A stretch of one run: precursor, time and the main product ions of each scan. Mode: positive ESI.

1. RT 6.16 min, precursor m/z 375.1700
263.0468; 34
319.1094; 100
375.1721; 78

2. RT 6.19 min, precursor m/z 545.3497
165.1685; 9
209.2467; 5
244.1779; 4
251.1744; 5
279.1801; 4
283.0805; 5
316.3289; 6
337.1612; 4
349.1694; 4
353.4144; 8
357.2641; 6
369.2610; 4
417.3444; 5
425.2339; 4
427.2627; 7
468.5678; 6
474.2609; 4
485.4863; 9
498.4307; 5
499.5495; 5
503.3004; 9
509.9395; 13
526.7876; 12
527.4451; 25
528.4748; 31
529.4908; 6
533.0123; 6
545.3568; 100

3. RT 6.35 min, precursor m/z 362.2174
97.0940; 10
99.0642; 22
101.1016; 9
111.1341; 7
113.1232; 18
115.1196; 8
141.1703; 4
153.1963; 4
157.1523; 10
215.1532; 6
285.2111; 5
299.3528; 9
302.0909; 6
326.8439; 12
343.3387; 4
344.3112; 25
345.2024; 96
362.2202; 100

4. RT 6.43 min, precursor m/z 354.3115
103.0158; 22
116.0369; 32
223.2520; 5
226.0602; 6
239.2090; 4
256.1723; 5
266.3009; 7
294.2548; 14
295.2159; 12
296.2286; 12
308.2952; 29
310.2690; 5
318.2003; 10
319.2112; 4
336.2827; 100
337.3365; 37

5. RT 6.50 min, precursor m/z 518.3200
184.0287; 22
459.2726; 5
483.2589; 6
500.3353; 100
501.2611; 20

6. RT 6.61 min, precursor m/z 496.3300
104.1014; 10
184.0641; 28
185.0597; 11
186.0702; 6
476.5300; 5
477.3783; 60
478.3428; 100

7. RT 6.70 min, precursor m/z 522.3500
184.0734; 100
185.0771; 39
186.0778; 28
522.3466; 7

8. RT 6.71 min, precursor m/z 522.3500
184.0552; 73
185.0521; 32
186.0501; 23
503.5516; 12
504.3307; 100

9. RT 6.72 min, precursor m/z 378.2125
95.1295; 12
99.1028; 46
101.0825; 25
109.1418; 13
115.1312; 35
139.1520; 9
141.1811; 35
142.1465; 9
151.1814; 6
155.1715; 7
157.1814; 17
167.0689; 9
189.1578; 6
191.2448; 11
222.2808; 8
231.2911; 6
248.1636; 34
295.3440; 6
315.2245; 8
316.3143; 9
318.2285; 18
327.3231; 6
336.3435; 7
342.3069; 6
343.2853; 13
360.2946; 100
361.1662; 62
363.2168; 6

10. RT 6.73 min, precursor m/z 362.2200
97.0646; 83
99.0437; 100
101.0595; 31
111.0798; 36
113.0595; 83
115.0751; 66
120.1013; 49
123.0798; 34
157.0858; 40
319.8307; 82
320.8393; 62
362.2148; 47

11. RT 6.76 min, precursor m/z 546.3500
104.1068; 40
105.1101; 12
184.0734; 100
185.0770; 31
186.0778; 21
528.3351; 8
546.3450; 15

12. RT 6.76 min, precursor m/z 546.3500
184.0707; 26
185.0550; 9
527.3779; 100
528.3698; 58

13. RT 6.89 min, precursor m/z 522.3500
104.1069; 44
105.1102; 14
184.0735; 100
185.0772; 40
186.0778; 28
504.3356; 10
522.3456; 14

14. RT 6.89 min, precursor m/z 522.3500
184.0479; 20
185.0645; 9
186.0734; 6
502.4103; 4
503.4252; 20
504.3657; 100
505.0182; 4

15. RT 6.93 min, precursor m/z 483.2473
104.1068; 38
146.9818; 21
184.0733; 100
185.0769; 8
337.2738; 10
464.3132; 8
483.2482; 59

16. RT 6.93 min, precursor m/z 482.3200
104.1062; 11
184.1040; 26
464.3613; 100

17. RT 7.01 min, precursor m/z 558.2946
499.2768; 100
502.2898; 5
506.9994; 7
523.3653; 4
540.4613; 8
541.3607; 12

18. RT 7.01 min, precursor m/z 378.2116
79.0943; 10
85.0535; 9
97.1282; 46
99.0907; 50
109.1063; 8
111.1081; 22
113.0302; 38
115.1400; 38
131.0592; 9
137.1264; 8
141.0851; 20
155.1190; 12
157.0531; 26
171.1249; 7
179.0989; 10
191.1864; 7
195.0643; 8
231.1891; 9
248.1776; 21
249.1852; 10
279.7773; 9
290.2459; 9
342.3235; 15
343.1133; 13
350.3602; 8
359.1955; 10
360.3109; 100
361.2610; 62

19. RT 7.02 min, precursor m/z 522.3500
104.1069; 42
105.1101; 14
184.0736; 100
185.0773; 36
186.0779; 28
504.3365; 13
522.3458; 25

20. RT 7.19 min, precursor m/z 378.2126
85.0974; 8
95.0487; 9
99.0487; 57
101.0799; 27
109.1094; 14
111.1353; 24
113.0434; 34
115.0938; 43
121.1096; 9
123.1127; 29
125.0491; 8
137.1649; 8
141.1255; 31
151.0522; 16
155.0834; 11
157.0173; 31
159.1660; 12
171.1480; 17
248.1623; 26
302.2189; 9
318.1712; 23
320.1609; 16
332.3273; 7
336.3914; 11
342.2521; 15
343.2482; 27
360.1789; 100
361.2635; 78

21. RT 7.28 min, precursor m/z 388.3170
353.2993; 10
370.2864; 15
371.2623; 100

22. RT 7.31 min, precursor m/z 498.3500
184.0735; 100
185.0771; 40
186.0779; 31

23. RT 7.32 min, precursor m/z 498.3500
184.1018; 91
185.0651; 37
186.0753; 21
478.4719; 5
479.3995; 53
480.3889; 100

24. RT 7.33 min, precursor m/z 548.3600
184.0448; 31
185.0176; 10
186.0744; 4
528.4066; 5
529.3930; 93
530.3474; 100
548.3543; 7

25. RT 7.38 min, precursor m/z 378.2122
85.0224; 8
97.0333; 31
99.0026; 38
101.0795; 12
111.1375; 23
113.1147; 25
115.1061; 32
123.1196; 14
137.1244; 15
139.1319; 7
141.1391; 19
157.0809; 24
159.2063; 8
171.1286; 7
195.0907; 14
196.2159; 6
231.1984; 9
248.0980; 31
292.7079; 6
300.9902; 8
311.2255; 7
318.2587; 17
332.2918; 12
343.2505; 15
360.3701; 99
361.2085; 53
369.1695; 7
378.2107; 100

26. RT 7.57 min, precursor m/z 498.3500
104.1069; 43
105.1101; 13
184.0736; 100
185.0772; 38
186.0780; 24
480.3350; 7
498.3456; 12

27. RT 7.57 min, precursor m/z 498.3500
104.0875; 9
184.0843; 28
185.0937; 10
479.3952; 100
480.3836; 69

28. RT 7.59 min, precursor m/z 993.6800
104.1070; 65
105.1102; 12
184.0736; 100
185.0773; 19
186.0781; 7
478.3301; 8
479.3330; 12
480.3355; 7
496.3408; 49
497.3440; 71
498.3460; 47

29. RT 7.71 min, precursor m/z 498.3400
104.1068; 47
105.1101; 16
184.0735; 100
185.0770; 42
186.0777; 31
480.3349; 13
498.3457; 32

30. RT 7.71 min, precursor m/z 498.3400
104.1034; 8
184.0765; 25
185.0559; 9
186.1650; 5
478.4334; 5
479.4043; 51
480.3657; 100

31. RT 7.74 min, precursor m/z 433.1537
215.1505; 9
223.0973; 7
245.0550; 8
271.2755; 13
279.0916; 29
321.0291; 26
335.1664; 82
377.0809; 100
378.1083; 7
415.3368; 29
416.2894; 11

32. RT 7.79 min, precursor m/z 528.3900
104.1069; 43
184.0735; 100
510.3827; 11
528.3932; 38

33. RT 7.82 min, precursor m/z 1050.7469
104.1069; 57
184.0735; 100
504.3452; 10
511.3888; 10
522.3560; 50
523.3585; 5
529.3992; 49
530.4022; 4

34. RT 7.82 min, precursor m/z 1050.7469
504.3497; 14
511.4117; 14
522.3667; 96
529.3636; 100
536.3732; 7
543.4257; 7
625.4741; 42
632.5188; 41

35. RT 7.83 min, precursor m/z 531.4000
104.1068; 42
105.1101; 14
184.0734; 100
185.0769; 39
186.0779; 30
513.3947; 10
531.4059; 18

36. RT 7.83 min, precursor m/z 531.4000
184.0914; 20
185.0809; 8
186.1028; 4
512.4773; 42
513.4479; 100

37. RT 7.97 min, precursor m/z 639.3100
393.0869; 5
394.0894; 8
395.0918; 7
526.1836; 15
527.1865; 29
582.2459; 24
583.2490; 100
639.3113; 14

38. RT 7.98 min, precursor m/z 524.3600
184.0634; 22
185.0705; 8
469.1541; 100
505.4320; 58
506.3917; 85

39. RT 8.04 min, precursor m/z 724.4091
365.1398; 13
420.3818; 16
434.1826; 28
437.2878; 13
446.1090; 12
464.8237; 14
538.5283; 16
549.2474; 13
577.4697; 17
592.6510; 15
593.4588; 14
594.3563; 31
607.4601; 33
619.5758; 15
637.5210; 21
638.5015; 16
663.6017; 27
664.6271; 33
666.6281; 26
670.8837; 12
682.9315; 16
688.3739; 20
689.4422; 20
690.7811; 34
706.3922; 100
707.5377; 88
715.0318; 23
715.9718; 44

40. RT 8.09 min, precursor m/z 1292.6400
490.7821; 4
568.2502; 8
594.0536; 4
726.5118; 6
911.5326; 8
918.8800; 5
933.8602; 7
974.6199; 100
975.4075; 39
1032.7317; 5
1113.5598; 5
1195.1129; 5
1231.7958; 16
1275.2058; 4

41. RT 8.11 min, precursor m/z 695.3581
281.1762; 21
293.1237; 20
349.1908; 20
377.2543; 20
395.2268; 20
411.2706; 28
437.3236; 32
451.3248; 21
495.2412; 29
507.3182; 24
521.4680; 21
523.3224; 44
539.2717; 37
563.3417; 73
565.2947; 100
581.5193; 29
593.2284; 26
595.5001; 27
607.4907; 55
633.5380; 28
635.6661; 33
637.6230; 47
659.4941; 27
660.6151; 36
661.3423; 20
677.5044; 84
686.1802; 22
686.9857; 84

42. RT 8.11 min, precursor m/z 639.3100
393.0871; 4
394.0899; 9
395.0922; 7
526.1846; 13
527.1868; 31
582.2461; 23
583.2491; 100
639.3112; 15

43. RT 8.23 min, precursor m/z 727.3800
369.1839; 7
613.2684; 37
669.3313; 100
727.3829; 36

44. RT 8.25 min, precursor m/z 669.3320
181.0261; 21
245.0939; 8
283.1096; 12
313.1201; 32
369.1827; 100
501.1440; 5
557.2069; 52
613.2692; 80
669.3314; 32

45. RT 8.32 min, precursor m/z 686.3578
386.1816; 6
401.2619; 7
627.4069; 4
628.5345; 5
651.4917; 4
668.5726; 25
669.4553; 100

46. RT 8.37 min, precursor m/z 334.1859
109.0981; 16
111.1243; 11
113.0627; 28
115.1004; 21
121.1300; 9
123.1130; 11
125.1529; 9
131.0590; 10
149.0744; 14
151.1471; 10
157.1827; 12
165.1163; 6
167.1060; 10
169.1525; 15
171.1759; 32
181.1362; 8
187.1687; 6
215.0562; 12
228.9922; 10
257.0064; 7
271.2517; 10
274.1885; 7
276.1877; 6
289.1855; 6
298.2794; 11
299.3022; 14
316.2346; 54
317.1698; 100

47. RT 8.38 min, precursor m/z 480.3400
104.0838; 8
240.1325; 5
339.3152; 16
349.2498; 4
367.3023; 4
393.3127; 4
419.4314; 5
420.3083; 12
421.2226; 12
422.2488; 4
434.2338; 4
445.3569; 8
461.4408; 10
462.3900; 100
463.2965; 31
471.6872; 4

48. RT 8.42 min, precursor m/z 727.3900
483.3917; 4
597.3381; 16
629.4079; 5
639.4013; 5
651.6301; 6
653.4869; 4
667.4233; 8
669.3978; 100
709.4838; 17

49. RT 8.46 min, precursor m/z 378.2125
99.0795; 7
101.1394; 4
113.0695; 5
115.0566; 8
157.0942; 5
318.3977; 6
319.1906; 100
360.2485; 17
361.2204; 10

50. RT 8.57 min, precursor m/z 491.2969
109.0773; 6
111.0673; 7
113.0494; 6
131.0889; 5
139.1168; 5
157.0351; 12
181.0698; 5
211.1476; 7
285.1111; 5
319.3046; 4
321.3887; 5
362.2991; 23
392.3927; 5
404.2784; 11
417.0266; 4
430.3241; 5
431.4295; 5
432.3394; 23
433.3007; 7
434.3727; 6
439.3480; 4
446.4173; 4
447.3964; 11
456.3828; 6
457.3093; 17
474.2801; 100
475.2486; 51
484.1595; 5

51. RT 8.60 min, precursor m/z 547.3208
415.3345; 11
417.1065; 9
433.3430; 36
459.2830; 6
487.2465; 15
488.3672; 5
489.3358; 6
493.3990; 5
511.4551; 11
528.7225; 14
529.4349; 100
530.3051; 17

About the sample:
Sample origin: Homo sapiens
Instrument: LTQ Velos ETD
Preparation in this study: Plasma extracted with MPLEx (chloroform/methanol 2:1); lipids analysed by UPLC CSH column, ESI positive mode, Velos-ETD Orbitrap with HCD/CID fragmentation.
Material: blood plasma
Clinical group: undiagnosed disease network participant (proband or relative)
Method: LC-MS/MS lipidomics, positive mode
Study: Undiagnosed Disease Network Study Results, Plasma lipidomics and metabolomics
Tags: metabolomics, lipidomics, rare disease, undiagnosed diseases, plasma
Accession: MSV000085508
